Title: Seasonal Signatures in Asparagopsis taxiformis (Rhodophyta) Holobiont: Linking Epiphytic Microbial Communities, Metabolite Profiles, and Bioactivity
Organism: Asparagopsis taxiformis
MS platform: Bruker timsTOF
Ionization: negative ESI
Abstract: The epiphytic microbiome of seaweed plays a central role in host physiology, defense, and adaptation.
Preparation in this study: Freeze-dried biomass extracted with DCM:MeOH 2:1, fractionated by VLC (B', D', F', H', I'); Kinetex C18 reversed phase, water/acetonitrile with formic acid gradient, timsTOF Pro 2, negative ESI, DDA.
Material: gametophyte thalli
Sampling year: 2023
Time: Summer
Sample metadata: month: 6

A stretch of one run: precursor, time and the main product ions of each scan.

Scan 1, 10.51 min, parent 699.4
641.6	100.0
699.4	92.6
312.3	73.2
496.3	18.0
313.3	17.4
516.3	15.7
283.3	11.8
126.9	8.9
456.3	8.4
134.9	7.8
416.3	7.1
214.5	6.8
265.0	6.8
540.3	6.8

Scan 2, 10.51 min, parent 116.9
116.9	100.0
100.9	28.9

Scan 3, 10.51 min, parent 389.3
329.3	100.0
330.3	20.4

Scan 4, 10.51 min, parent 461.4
297.3	100.0

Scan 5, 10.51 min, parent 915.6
126.9	100.0
915.6	64.6

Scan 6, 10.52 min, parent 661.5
617.5	100.0
531.4	59.1
661.5	54.5
601.5	51.2
363.2	26.1
126.9	17.4
255.2	13.6
158.9	13.4
387.3	11.4
618.5	10.9
269.3	10.6

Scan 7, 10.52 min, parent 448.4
363.2	100.0
433.3	32.7
364.2	13.2
126.9	11.6
434.3	7.1

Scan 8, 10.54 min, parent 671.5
671.5	100.0
281.2	34.0
116.9	30.7
282.3	28.1
611.3	26.1
126.9	20.1
269.2	13.4
365.3	10.5
669.4	8.9
339.3	8.4
533.4	7.2
671.4	6.3

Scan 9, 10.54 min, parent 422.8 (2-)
365.2	100.0

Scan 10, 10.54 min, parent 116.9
116.9	100.0
100.9	40.8

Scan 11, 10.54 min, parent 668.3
126.9	100.0
116.9	92.1
269.3	28.8
312.3	24.8
339.3	24.8

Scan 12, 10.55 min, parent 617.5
601.5	100.0
363.2	89.8
531.4	58.1
617.5	49.9
532.4	46.6
126.9	41.5
283.3	35.6
602.5	28.2
364.2	27.8
603.4	25.8
365.2	11.2
603.4	11.2
284.3	9.4
533.4	9.4

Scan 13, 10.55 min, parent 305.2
219.1	100.0
305.2	62.8
289.2	41.5
220.1	32.9
149.7	31.1
126.9	24.4

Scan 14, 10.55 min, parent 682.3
126.9	100.0
312.3	45.6
313.3	28.6
116.9	20.6

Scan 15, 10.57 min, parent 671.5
671.5	100.0
281.2	31.1
116.9	21.1
282.3	19.5
669.4	16.6
126.9	13.5
611.3	13.5
269.2	13.2
220.1	11.2
593.3	11.0
105.3	10.6
339.3	9.7
255.2	9.1
619.1	8.1

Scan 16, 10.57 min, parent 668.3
126.9	100.0
116.9	71.1
533.4	27.3
339.3	25.7
255.2	17.3
534.4	17.3
214.8	16.1

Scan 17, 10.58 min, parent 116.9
116.9	100.0
100.9	34.3

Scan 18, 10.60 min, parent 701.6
641.6	100.0
642.6	32.8
312.3	16.8
643.6	10.2
496.3	5.9
126.9	4.4
313.3	3.9
476.3	2.9
497.3	2.5
540.3	2.1
642.6	2.0

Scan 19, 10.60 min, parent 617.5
363.2	100.0
531.4	81.8
601.5	76.5
532.4	55.3
602.5	52.9
617.5	45.5
364.2	29.2
533.4	12.7
365.2	12.5
126.9	12.2
617.4	9.0
283.3	8.6
532.4	8.0
532.5	8.0

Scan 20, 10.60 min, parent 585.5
255.2	100.0
585.5	65.8
113.0	27.8
126.9	21.1
533.4	15.0
533.4	13.1
505.7	10.4

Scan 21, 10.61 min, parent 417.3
255.2	100.0

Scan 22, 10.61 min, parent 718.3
312.3	100.0
313.3	27.1
126.9	19.7
652.4	14.1
670.6	14.1

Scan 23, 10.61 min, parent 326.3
281.3	100.0

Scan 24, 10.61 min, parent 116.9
116.9	100.0
100.9	33.1

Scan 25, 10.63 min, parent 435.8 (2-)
530.4	100.0

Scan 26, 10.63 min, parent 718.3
312.3	100.0
126.9	32.2
313.3	22.6
701.5	10.3
314.3	10.1
116.9	8.2

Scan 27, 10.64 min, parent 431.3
355.3	100.0
356.3	34.3
431.3	31.1
399.3	28.6
366.2	22.0
400.3	19.2
365.2	14.1

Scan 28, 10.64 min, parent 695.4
695.4	100.0
126.9	36.8
365.3	22.0
116.9	21.1
255.2	17.5
221.2	17.0

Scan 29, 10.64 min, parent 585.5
255.2	100.0
585.5	60.7
256.2	44.5
126.9	25.3
522.8	23.8
533.4	22.6
113.0	21.1
253.2	18.1

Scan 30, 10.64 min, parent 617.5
363.2	100.0
531.4	85.2
601.4	69.5
617.5	47.2
602.5	38.2
532.4	30.4
364.2	17.3
603.5	13.7
126.9	13.5
365.2	9.8
269.2	8.7
283.3	5.8
310.3	5.8

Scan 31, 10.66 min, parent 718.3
312.3	100.0
126.9	32.8
313.3	21.0
345.1	11.3
701.5	9.4
116.9	7.0
241.2	7.0
685.4	5.7
346.1	5.6

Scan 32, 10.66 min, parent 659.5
659.5	100.0
269.2	53.8
126.9	19.3
255.2	11.6
270.3	8.2
381.3	7.5

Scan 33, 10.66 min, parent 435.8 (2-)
126.9	100.0
126.9	90.9
293.7	88.6
433.4	88.6
529.4	86.4
433.3	84.1

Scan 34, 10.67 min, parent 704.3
642.6	100.0
643.6	48.7
641.6	24.9
644.6	19.8
126.9	18.6
642.7	8.4
641.5	6.6
645.6	4.9

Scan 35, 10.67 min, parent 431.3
355.3	100.0
399.3	59.2
431.3	29.5
356.3	17.8

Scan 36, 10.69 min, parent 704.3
642.6	100.0
643.6	51.6
641.6	25.6
644.6	15.3
126.9	15.2
643.6	6.7
220.0	6.1
313.3	4.3

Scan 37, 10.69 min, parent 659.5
659.5	100.0
269.3	50.0
126.9	31.9
116.9	15.2
657.5	15.2
255.2	13.7
659.5	9.3

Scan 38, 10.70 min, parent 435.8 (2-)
435.8	100.0
438.4	79.6

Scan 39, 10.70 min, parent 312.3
126.9	100.0

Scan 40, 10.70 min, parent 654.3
113.0	100.0
126.9	23.1
312.3	21.5
119.0	15.4
163.0	13.8
323.3	10.2
116.9	10.1
171.1	6.7

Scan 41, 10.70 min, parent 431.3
355.3	100.0
356.3	61.2
399.3	51.2
431.3	38.3
366.2	29.2
227.1	18.7

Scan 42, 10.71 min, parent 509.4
363.2	100.0
509.3	78.9
126.9	71.8
434.3	63.4

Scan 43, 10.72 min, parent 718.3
312.3	100.0
313.3	19.9
126.9	6.0
578.3	2.7
300.2	2.1

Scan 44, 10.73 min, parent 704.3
642.6	100.0
643.6	33.2
641.6	13.1
644.6	8.9
126.9	5.9
702.5	5.9
642.5	5.1
312.3	4.4
228.8	4.3
314.3	4.1
643.5	3.7

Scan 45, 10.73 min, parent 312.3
312.3	100.0
221.1	57.1

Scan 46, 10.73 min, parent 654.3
163.0	100.0
119.0	54.5
312.3	44.0
113.0	43.2
313.3	10.3
126.9	7.0
169.1	5.4
323.3	5.0
534.3	4.4
243.1	4.2
415.2	4.2
563.2	4.2
255.2	3.4
281.0	3.4

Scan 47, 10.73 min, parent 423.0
365.2	100.0
288.7	85.4
118.0	81.8
126.9	69.1

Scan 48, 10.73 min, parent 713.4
713.4	100.0
126.9	16.2
711.4	7.4
711.4	7.4
331.1	6.2
417.1	6.0
649.4	5.5
681.4	5.5
363.1	4.9
417.1	4.9
237.0	4.4
667.4	4.2

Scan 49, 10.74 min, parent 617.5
531.4	100.0
363.2	85.4
601.5	75.9
602.5	35.4
617.5	34.3
364.2	29.5
532.4	17.9
533.4	10.5
530.4	7.1
602.4	6.9
555.4	6.8
615.5	5.6
533.3	5.4
531.9	4.5

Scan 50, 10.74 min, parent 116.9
116.9	100.0
100.9	36.2

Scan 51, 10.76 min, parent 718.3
312.3	100.0
313.3	17.5
578.3	2.5
598.3	2.0

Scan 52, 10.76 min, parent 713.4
713.4	100.0
126.9	8.2
649.4	6.0
417.1	5.1
711.4	4.5
363.1	4.2
681.4	3.9
116.9	3.7
256.1	2.8
281.3	2.7
669.6	2.6
679.4	2.4
317.1	2.4
650.4	2.3

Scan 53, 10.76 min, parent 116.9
116.9	100.0
100.9	49.9

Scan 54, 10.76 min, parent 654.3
163.0	100.0
119.0	50.5
312.3	40.6
113.0	11.8
313.3	10.6
126.9	5.8
534.3	4.0
135.0	3.2
165.0	3.2
180.0	2.6
654.4	2.3

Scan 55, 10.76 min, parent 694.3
126.9	100.0
677.4	68.0
113.0	64.0
126.6	56.0
365.3	54.7

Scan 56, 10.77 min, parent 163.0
145.0	100.0

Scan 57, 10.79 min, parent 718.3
312.3	100.0
313.3	19.8
578.3	2.2

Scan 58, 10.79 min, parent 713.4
713.4	100.0
649.4	7.8
416.1	2.9
681.4	2.9
311.1	2.9
417.1	2.7
711.4	2.6
126.9	2.6
363.1	2.4
650.4	2.4
299.1	2.0
331.1	2.0
297.1	1.9
252.1	1.8

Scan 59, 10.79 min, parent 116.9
116.9	100.0
100.9	48.9

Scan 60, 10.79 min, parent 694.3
174.8	100.0
